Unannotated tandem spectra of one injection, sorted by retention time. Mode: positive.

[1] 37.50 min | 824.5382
91.054: 7; 117.069: 4; 125.000: 5; 167.979: 6; 184.073: 100; 185.075: 7;
185.990: 4; 186.078: 4; 294.315: 17; 366.238: 4; 387.170: 7; 389.204: 9;
485.212: 5; 568.242: 6

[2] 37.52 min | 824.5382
366.207: 5; 392.228: 5; 433.238: 5; 605.319: 8; 606.288: 9; 639.579: 8;
665.457: 6; 683.536: 19; 726.670: 6; 737.558: 5; 748.552: 30; 765.495: 16;
788.524: 15; 806.591: 100

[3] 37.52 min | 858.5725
110.021: 3; 120.966: 20; 184.073: 27; 207.997: 100; 509.202: 13; 531.188: 3;
549.197: 3; 651.533: 19; 673.514: 34; 760.432: 3; 771.491: 6

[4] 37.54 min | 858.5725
184.002: 3; 207.873: 14; 402.363: 3; 500.315: 3; 509.325: 15; 531.288: 3;
651.600: 20; 673.591: 100; 675.031: 3; 760.642: 17; 771.542: 39; 773.631: 5;
799.659: 8; 840.676: 3

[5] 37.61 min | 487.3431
206.041: 5; 208.112: 7; 292.287: 3; 348.303: 32; 349.343: 2; 386.349: 7;
404.302: 24; 431.343: 2; 434.452: 2; 469.327: 77; 470.327: 100; 471.339: 8

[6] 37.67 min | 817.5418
342.286: 22; 383.139: 17; 408.161: 13; 457.292: 40; 481.237: 99; 632.587: 21;
676.608: 15; 688.383: 15; 743.562: 13; 747.933: 13; 763.482: 14; 769.440: 12;
798.496: 14; 799.612: 100

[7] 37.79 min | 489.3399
208.058: 4; 210.007: 6; 235.131: 4; 348.325: 30; 349.331: 8; 350.368: 5;
388.210: 11; 405.411: 4; 406.280: 21; 407.297: 3; 470.355: 20; 471.334: 100;
472.305: 93; 473.324: 15

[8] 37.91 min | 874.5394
689.628: 100; 690.614: 5; 733.864: 6; 774.629: 5; 776.809: 7; 787.602: 34;
788.831: 6; 789.697: 8; 815.569: 12; 831.745: 6; 842.710: 6; 856.573: 45;
857.471: 10; 864.977: 4

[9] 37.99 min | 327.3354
95.085: 5; 97.101: 4; 98.984: 100; 106.850: 5; 109.101: 5; 153.069: 18;
164.919: 8; 171.081: 5; 174.991: 12; 215.071: 6; 229.101: 8; 233.036: 34;
251.046: 15; 313.681: 4

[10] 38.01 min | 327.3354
132.962: 6; 175.042: 4; 221.008: 4; 225.109: 6; 244.981: 8; 250.941: 100;
253.147: 4; 267.107: 10; 267.999: 7; 281.270: 32; 299.271: 5; 309.193: 16;
310.152: 5; 312.164: 4

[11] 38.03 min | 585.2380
211.137: 24; 339.942: 14; 566.831: 4; 568.131: 100

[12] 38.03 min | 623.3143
147.116: 7; 148.120: 6; 244.996: 4; 321.028: 8; 322.032: 7; 323.032: 5;
364.174: 2; 377.090: 10; 378.094: 19; 379.096: 16; 433.154: 2; 434.156: 5;
435.158: 6; 623.315: 100

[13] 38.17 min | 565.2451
307.025: 2; 363.217: 4; 397.170: 2; 453.174: 5; 479.241: 2; 509.200: 100;
510.216: 3; 535.325: 7; 546.804: 2; 547.446: 4; 548.493: 3

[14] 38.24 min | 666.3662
215.142: 3; 223.051: 4; 271.205: 7; 279.114: 9; 335.176: 9; 433.152: 6;
453.121: 8; 509.184: 38; 565.246: 14; 621.309: 100

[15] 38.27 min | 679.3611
311.269: 13; 373.326: 23; 432.079: 15; 461.693: 11; 477.316: 14; 503.605: 10;
592.360: 9; 597.504: 30; 610.195: 12; 619.607: 9; 635.781: 14; 651.919: 16;
661.224: 100; 662.390: 21

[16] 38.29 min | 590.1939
335.290: 4; 447.362: 5; 457.539: 6; 460.495: 5; 513.308: 4; 514.097: 4;
525.616: 5; 527.464: 10; 530.414: 5; 532.428: 15; 545.382: 12; 571.527: 46;
572.543: 62; 573.466: 100

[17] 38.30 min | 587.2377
211.159: 14; 212.246: 4; 213.187: 4; 340.007: 4; 341.077: 4; 342.029: 10;
568.363: 6; 569.272: 34; 570.178: 100

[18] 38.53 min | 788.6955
184.044: 21; 435.379: 100; 436.001: 5; 603.626: 9; 605.548: 3; 647.578: 25;
664.534: 4; 687.667: 3; 690.808: 6; 712.662: 17; 730.626: 12; 745.529: 10;
756.541: 3; 770.590: 11

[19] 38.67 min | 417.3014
170.063: 9; 205.998: 24; 212.220: 3; 214.199: 3; 278.269: 4; 334.193: 52;
399.257: 2; 400.288: 100; 401.119: 2

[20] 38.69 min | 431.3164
170.041: 9; 206.027: 23; 208.957: 6; 210.991: 3; 226.191: 4; 292.300: 4;
318.950: 31; 320.911: 60; 348.236: 53; 413.471: 3; 414.321: 100

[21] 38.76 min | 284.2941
152.178: 3; 164.059: 3; 192.173: 2; 199.224: 2; 213.237: 3; 227.217: 2;
247.213: 3; 248.194: 51; 249.191: 12; 266.218: 100; 267.226: 23

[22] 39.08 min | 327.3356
98.984: 100; 147.973: 3; 153.069: 8; 174.992: 19; 207.192: 3; 215.067: 4;
229.099: 3; 233.035: 14; 251.047: 8; 260.206: 3; 271.130: 5; 315.108: 3;
323.671: 3

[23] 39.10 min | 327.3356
133.052: 3; 174.956: 9; 195.100: 4; 216.995: 4; 250.941: 100; 253.204: 9;
263.200: 3; 269.181: 5; 271.250: 16; 281.317: 30; 283.277: 7; 285.170: 3;
309.188: 25; 310.261: 6

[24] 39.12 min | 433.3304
127.087: 5; 208.989: 6; 210.943: 12; 275.042: 4; 293.156: 4; 307.138: 5;
318.865: 15; 319.932: 4; 320.856: 100; 321.948: 4; 322.907: 69; 350.234: 4;
415.350: 5; 416.365: 11

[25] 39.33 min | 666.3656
215.142: 4; 223.051: 6; 271.205: 9; 279.113: 11; 335.175: 11; 433.152: 8;
453.121: 11; 509.184: 46; 565.245: 10; 621.309: 100

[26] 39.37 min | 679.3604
387.385: 12; 414.498: 15; 460.059: 15; 494.340: 11; 515.114: 13; 547.542: 12;
615.763: 13; 616.642: 22; 621.230: 16; 633.599: 24; 636.438: 28; 651.854: 15;
661.449: 100; 662.396: 12

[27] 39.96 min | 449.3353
141.119: 9; 291.095: 12; 364.100: 16; 386.931: 10; 389.255: 26; 391.271: 15;
393.118: 77; 395.365: 24; 403.335: 10; 405.117: 12; 413.432: 40; 431.427: 100;
432.250: 37; 433.368: 10

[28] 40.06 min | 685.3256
281.125: 5; 341.021: 13; 342.136: 7; 355.024: 17; 356.174: 8; 429.097: 58;
430.148: 100; 431.430: 5; 446.326: 9; 639.694: 6; 640.554: 9; 666.736: 9;
667.551: 24; 676.704: 6

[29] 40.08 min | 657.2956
274.152: 13; 292.103: 16; 410.652: 7; 524.813: 8; 537.703: 6; 559.562: 7;
571.769: 9; 573.232: 10; 575.174: 7; 601.301: 11; 613.317: 12; 622.326: 53;
639.392: 24; 640.309: 100

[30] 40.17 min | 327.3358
95.085: 9; 98.984: 100; 153.069: 9; 164.919: 12; 174.992: 22; 192.100: 5;
216.992: 4; 218.228: 4; 233.035: 17; 251.047: 8; 317.187: 5

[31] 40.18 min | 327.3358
175.108: 11; 177.155: 3; 195.181: 3; 197.194: 3; 227.224: 2; 231.091: 2;
238.256: 3; 251.049: 100; 273.182: 4; 281.261: 16; 282.041: 2; 283.124: 2;
309.256: 19

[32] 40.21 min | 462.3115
124.931: 4; 179.051: 5; 206.990: 10; 220.018: 30; 236.177: 6; 254.191: 38;
256.210: 100; 444.310: 48; 445.314: 6

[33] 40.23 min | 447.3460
139.134: 6; 208.024: 7; 237.263: 10; 288.334: 7; 289.110: 30; 293.362: 11;
307.130: 17; 349.383: 7; 359.126: 6; 365.237: 9; 389.080: 10; 429.447: 39;
430.352: 100; 431.267: 26

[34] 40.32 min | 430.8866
98.984: 100; 206.073: 5; 208.953: 17; 210.950: 8; 311.294: 3; 348.245: 8;
414.292: 12

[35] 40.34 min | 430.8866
208.923: 9; 210.954: 5; 311.367: 5; 318.924: 55; 320.917: 100; 343.125: 3;
348.250: 4; 413.198: 4; 414.415: 20

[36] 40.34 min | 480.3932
128.953: 7; 156.137: 7; 161.883: 6; 174.148: 100; 175.151: 6; 203.182: 5;
298.859: 6; 317.214: 5; 359.236: 5; 361.789: 6; 451.291: 6; 459.675: 5

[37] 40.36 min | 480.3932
434.377: 16; 435.341: 100; 462.412: 8; 463.303: 7

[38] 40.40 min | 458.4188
156.074: 3; 174.100: 36; 325.295: 100; 326.367: 6; 375.332: 3; 440.395: 9;
441.346: 8; 442.361: 4

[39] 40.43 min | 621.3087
147.117: 4; 215.143: 8; 223.051: 9; 225.067: 4; 229.098: 3; 271.205: 15;
279.113: 13; 335.176: 10; 377.089: 5; 415.179: 7; 433.152: 32; 453.121: 9;
509.184: 19; 621.303: 100

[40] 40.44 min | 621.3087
161.176: 2; 215.119: 2; 225.095: 3; 238.993: 3; 241.080: 2; 271.150: 7;
295.113: 1; 335.281: 7; 337.191: 2; 415.204: 9; 433.232: 9; 509.273: 12;
565.270: 44; 621.315: 100

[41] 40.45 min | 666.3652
215.142: 2; 223.051: 4; 271.205: 7; 279.113: 10; 335.176: 11; 433.153: 6;
453.122: 8; 509.185: 39; 565.246: 13; 621.309: 100

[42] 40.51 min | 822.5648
183.987: 23; 431.127: 4; 496.414: 11; 604.266: 2; 637.618: 3; 681.658: 10;
684.649: 3; 724.572: 2; 763.582: 11; 779.594: 6; 786.593: 4; 804.566: 100;
805.496: 6

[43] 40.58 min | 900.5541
129.162: 6; 286.226: 6; 286.990: 14; 306.061: 6; 341.306: 7; 395.316: 23;
465.231: 11; 485.205: 7; 509.200: 24; 510.206: 14; 753.765: 6; 813.435: 10;
814.444: 100; 815.450: 39

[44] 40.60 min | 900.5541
286.990: 2; 583.495: 2; 618.153: 5; 641.624: 34; 651.353: 4; 717.503: 3;
813.575: 7; 814.491: 100; 815.549: 37; 856.833: 2; 865.393: 2; 883.655: 6

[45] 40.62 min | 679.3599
294.260: 28; 391.448: 20; 423.385: 20; 453.677: 25; 461.052: 24; 479.345: 33;
546.745: 20; 594.108: 32; 621.484: 58; 643.471: 30; 652.785: 19; 661.435: 100;
662.407: 53; 663.023: 27

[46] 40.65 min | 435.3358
127.124: 7; 141.120: 7; 171.086: 9; 210.856: 10; 276.122: 8; 280.164: 7;
290.166: 12; 295.133: 7; 320.881: 36; 322.862: 100; 323.931: 12; 324.891: 31;
417.375: 25; 418.405: 12

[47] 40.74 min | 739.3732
375.338: 100; 461.477: 11; 597.641: 81; 598.582: 37; 641.542: 16; 654.127: 8;
657.240: 13; 657.869: 8; 679.428: 12; 681.465: 13; 694.427: 48; 720.553: 33;
721.559: 23; 730.309: 14

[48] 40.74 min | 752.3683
93.070: 3; 107.085: 3; 119.085: 3; 125.000: 6; 180.853: 2; 184.073: 100;
194.115: 4; 217.001: 2; 280.206: 2; 294.313: 3; 457.374: 6; 471.358: 5;
473.369: 12; 581.493: 3

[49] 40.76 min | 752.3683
184.089: 41; 392.406: 16; 393.406: 16; 449.089: 14; 457.403: 16; 473.522: 10;
530.687: 10; 610.545: 100; 611.555: 34; 653.631: 61; 654.619: 16; 709.661: 9;
733.411: 33; 734.683: 18

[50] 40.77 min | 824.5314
124.999: 3; 131.085: 2; 167.979: 3; 184.073: 100; 185.077: 3; 294.315: 33;
368.161: 3; 369.158: 4; 387.170: 3; 389.205: 3; 392.291: 44; 587.327: 4;
588.325: 4; 641.509: 3

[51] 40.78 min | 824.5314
183.945: 20; 392.293: 41; 568.265: 10; 586.322: 11; 587.349: 17; 588.382: 17;
605.392: 12; 606.400: 14; 683.645: 16; 765.600: 13; 767.498: 6; 768.566: 13;
788.668: 12; 806.573: 100

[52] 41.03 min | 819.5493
578.372: 17; 625.609: 16; 634.720: 100; 647.638: 42; 714.232: 25; 721.658: 25;
761.686: 22; 774.790: 14; 776.614: 41; 787.568: 34; 800.497: 19; 801.586: 74;
802.446: 14; 810.652: 18

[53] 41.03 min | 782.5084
184.073: 32; 219.174: 100; 260.164: 49; 303.169: 22; 346.175: 29

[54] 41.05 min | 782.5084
184.092: 4; 219.134: 3; 260.118: 33; 303.204: 8; 346.130: 44; 564.333: 100;
599.642: 3; 641.557: 10; 723.534: 11; 764.570: 3

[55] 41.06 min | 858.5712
95.085: 4; 105.070: 4; 110.021: 4; 120.966: 16; 150.051: 4; 151.959: 4;
184.072: 17; 207.997: 100; 509.211: 4; 517.625: 4; 651.533: 18; 673.515: 50;
771.488: 7; 850.184: 3

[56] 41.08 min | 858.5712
207.919: 7; 651.668: 7; 673.587: 100; 691.651: 2; 760.622: 11; 771.564: 28

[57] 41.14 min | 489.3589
206.061: 5; 208.062: 7; 327.312: 5; 350.365: 35; 351.355: 3; 388.307: 8;
406.318: 27; 471.422: 67; 472.395: 100; 473.384: 14

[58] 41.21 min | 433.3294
99.041: 13; 127.068: 58; 141.068: 58; 149.049: 6; 211.032: 3; 275.070: 100;
287.956: 3; 289.088: 93; 293.256: 18; 307.144: 15; 318.954: 4; 320.981: 30;
322.954: 18; 416.319: 7

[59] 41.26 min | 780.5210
184.068: 23; 364.321: 9; 384.188: 11; 393.436: 8; 544.607: 6; 597.496: 7;
624.602: 11; 639.517: 100; 719.635: 8; 720.495: 11; 721.793: 12; 737.619: 17;
762.567: 35; 772.324: 11

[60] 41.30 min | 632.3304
265.242: 18; 303.328: 19; 432.198: 18; 447.377: 83; 501.376: 23; 520.118: 22;
547.088: 28; 550.309: 21; 560.776: 38; 571.561: 25; 572.297: 31; 576.225: 45;
614.437: 100; 621.247: 24

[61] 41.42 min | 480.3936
94.984: 1; 100.086: 1; 107.125: 1; 128.953: 4; 155.155: 1; 174.149: 15;
232.896: 1; 234.093: 1; 235.818: 2; 339.289: 3; 466.941: 2; 474.403: 2;
480.401: 100

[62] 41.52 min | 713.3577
247.109: 13; 431.372: 12; 443.250: 23; 553.247: 10; 567.339: 12; 571.616: 26;
615.501: 64; 646.446: 12; 650.341: 100; 653.465: 11; 677.444: 16; 694.900: 21;
695.696: 56; 697.057: 12

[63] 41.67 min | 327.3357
97.101: 4; 98.984: 100; 106.850: 5; 109.102: 7; 111.846: 4; 153.069: 7;
154.998: 3; 164.920: 9; 174.992: 18; 216.948: 4; 222.941: 4; 233.035: 17

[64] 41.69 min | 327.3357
175.023: 12; 197.102: 5; 211.196: 5; 239.180: 4; 251.012: 100; 253.177: 7;
267.018: 8; 268.707: 5; 281.202: 19; 291.139: 4; 292.280: 5; 299.233: 8;
309.207: 17; 310.186: 6

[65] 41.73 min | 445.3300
139.168: 43; 141.147: 16; 206.093: 27; 287.228: 17; 289.241: 21; 305.264: 13;
307.143: 42; 331.360: 8; 362.323: 42; 363.157: 5; 408.021: 5; 427.352: 17;
428.361: 100; 429.245: 44

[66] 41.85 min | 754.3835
364.398: 17; 373.267: 12; 392.393: 17; 612.694: 10; 613.635: 20; 655.663: 100;
656.709: 41; 669.239: 10; 693.579: 15; 694.452: 11; 695.529: 32; 709.795: 14;
726.420: 15; 735.651: 27

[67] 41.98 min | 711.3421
319.330: 3; 591.681: 3; 613.635: 5; 693.796: 21; 694.443: 100; 695.328: 2

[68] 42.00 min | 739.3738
375.179: 18; 597.653: 18; 598.641: 21; 640.618: 52; 641.582: 66; 657.566: 17;
676.359: 18; 679.382: 20; 680.501: 100; 693.563: 28; 694.454: 82; 703.223: 21;
720.948: 29; 721.662: 83

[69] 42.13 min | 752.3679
360.301: 48; 479.170: 66; 610.785: 64; 611.540: 78; 653.653: 70; 654.670: 100;
688.821: 36; 689.717: 57; 692.163: 34; 693.744: 46; 709.483: 40; 733.667: 58;
734.541: 77; 735.434: 62

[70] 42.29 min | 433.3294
127.146: 38; 141.072: 47; 148.986: 10; 209.023: 4; 210.899: 5; 275.087: 100;
289.067: 91; 293.188: 15; 307.233: 16; 319.074: 7; 320.905: 64; 321.939: 6;
322.896: 50; 415.443: 7

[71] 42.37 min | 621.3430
161.038: 4; 172.976: 4; 225.005: 15; 229.057: 8; 239.053: 14; 281.149: 3;
285.178: 3; 295.116: 3; 337.215: 16; 351.169: 5; 415.187: 100; 433.268: 4;
509.277: 2; 565.321: 24

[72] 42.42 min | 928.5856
268.979: 3; 286.990: 100; 287.993: 15; 305.000: 4; 623.501: 10

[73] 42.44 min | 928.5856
286.908: 95; 287.891: 11; 599.341: 2; 623.522: 100; 663.507: 6; 664.530: 10;
671.317: 4; 672.334: 3; 841.635: 3; 883.571: 5; 910.618: 2

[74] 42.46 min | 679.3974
179.067: 10; 269.334: 24; 339.863: 64; 363.057: 12; 483.096: 9; 486.271: 14;
490.542: 10; 561.717: 8; 619.515: 10; 621.480: 100; 623.361: 14; 633.676: 19;
661.343: 70; 662.409: 35

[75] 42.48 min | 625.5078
175.028: 11; 182.089: 11; 200.075: 17; 201.101: 14; 239.042: 14; 240.194: 26;
285.195: 18; 313.267: 67; 314.191: 100; 315.297: 42; 341.313: 18; 351.392: 12;
368.133: 25; 369.361: 35

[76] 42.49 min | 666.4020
147.116: 6; 215.143: 8; 223.051: 24; 227.200: 15; 244.996: 5; 271.204: 12;
279.114: 21; 281.283: 6; 335.176: 8; 433.152: 36; 453.120: 26; 509.184: 53;
565.252: 5; 621.309: 100

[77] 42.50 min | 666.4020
285.140: 5; 307.285: 6; 309.276: 100; 341.328: 6; 342.411: 15; 386.156: 8;
396.346: 5; 505.133: 6; 550.445: 9; 604.289: 9; 606.470: 14; 620.452: 6;
621.392: 77; 648.981: 7

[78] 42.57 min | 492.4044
345.246: 2; 405.236: 2; 416.254: 2; 435.382: 2; 447.323: 16; 448.422: 100;
450.231: 4; 457.287: 2; 475.382: 9; 476.373: 3

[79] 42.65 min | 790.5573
184.048: 9; 399.303: 17; 406.469: 14; 511.343: 12; 602.304: 14; 605.611: 25;
649.693: 100; 689.021: 8; 692.793: 26; 729.535: 16; 730.730: 15; 747.570: 17;
770.630: 10; 772.709: 65

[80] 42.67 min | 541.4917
201.081: 22; 252.203: 8; 283.301: 9; 342.096: 9; 353.291: 10; 481.330: 15;
484.084: 14; 485.282: 12; 496.513: 32; 507.490: 8; 508.182: 9; 521.400: 8;
523.285: 100; 524.188: 43

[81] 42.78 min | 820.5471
183.958: 100; 460.368: 4; 478.402: 4; 481.241: 4; 482.249: 5; 492.231: 2;
496.415: 15; 635.688: 3; 637.585: 4; 679.666: 4; 722.650: 2; 761.568: 16;
802.587: 5

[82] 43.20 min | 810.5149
184.008: 6; 623.564: 9; 624.562: 15; 625.536: 100; 651.608: 2; 669.555: 7;
712.668: 9; 723.594: 3; 767.563: 3

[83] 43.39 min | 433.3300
98.984: 100; 149.023: 21; 170.096: 5; 208.069: 17; 208.953: 13; 210.949: 16;
292.300: 5; 350.241: 31; 416.288: 31

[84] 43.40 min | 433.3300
127.124: 15; 141.107: 23; 148.997: 17; 208.019: 12; 211.005: 10; 275.110: 45;
289.147: 32; 293.129: 6; 307.149: 7; 319.014: 14; 320.914: 100; 322.940: 70;
350.262: 24; 416.350: 45

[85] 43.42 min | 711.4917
263.220: 64; 264.239: 35; 266.319: 24; 374.001: 22; 412.701: 29; 423.438: 23;
528.700: 44; 529.612: 38; 530.515: 100; 531.608: 34; 546.558: 26; 548.598: 39;
590.683: 24; 679.661: 32

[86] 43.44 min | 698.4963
171.149: 3; 227.236: 4; 339.326: 5; 371.201: 3; 388.388: 4; 389.102: 9;
519.684: 8; 570.377: 5; 600.620: 15; 639.581: 9; 642.272: 4; 653.494: 100;
680.020: 7; 680.711: 9

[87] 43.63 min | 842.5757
184.036: 7; 524.402: 5; 537.420: 2; 622.512: 100; 626.422: 3; 656.612: 3;
657.826: 2; 662.569: 36; 744.782: 2; 779.514: 4; 783.636: 3; 806.615: 11;
824.754: 37

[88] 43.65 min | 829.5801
184.054: 59; 217.095: 30; 313.196: 46; 449.390: 17; 569.552: 60; 706.486: 33;
743.510: 68; 770.593: 100; 812.840: 38

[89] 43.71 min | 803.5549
184.144: 4; 203.156: 5; 204.190: 5; 219.118: 74; 220.113: 54; 221.151: 16;
561.334: 6; 562.361: 3; 617.526: 7; 673.744: 4; 729.583: 6; 730.431: 14;
784.673: 4; 786.414: 100

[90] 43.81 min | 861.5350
315.216: 8; 343.268: 9; 497.458: 6; 501.408: 8; 599.593: 31; 600.610: 42;
601.624: 100; 605.210: 7; 676.764: 22; 763.441: 37; 784.770: 8; 833.717: 10;
843.482: 33; 844.741: 8

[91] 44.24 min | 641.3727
194.984: 100; 203.066: 10; 257.206: 10; 267.224: 12; 341.240: 15; 365.233: 34;
383.346: 18; 535.586: 14; 543.464: 16; 553.741: 9; 577.535: 21; 578.609: 32;
623.565: 63; 633.014: 11

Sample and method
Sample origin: Mus musculus
Acquired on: LTQ Orbitrap Velos
Study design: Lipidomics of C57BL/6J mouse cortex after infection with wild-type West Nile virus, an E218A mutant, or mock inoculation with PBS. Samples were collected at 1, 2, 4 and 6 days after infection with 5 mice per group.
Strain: C57BL/6J
Time: 1 days
Treatment: West Nile virus E218A mutant
Extract: MPLEx chloroform/methanol, lipid phase
Method: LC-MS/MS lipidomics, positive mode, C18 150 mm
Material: brain cortex
Study: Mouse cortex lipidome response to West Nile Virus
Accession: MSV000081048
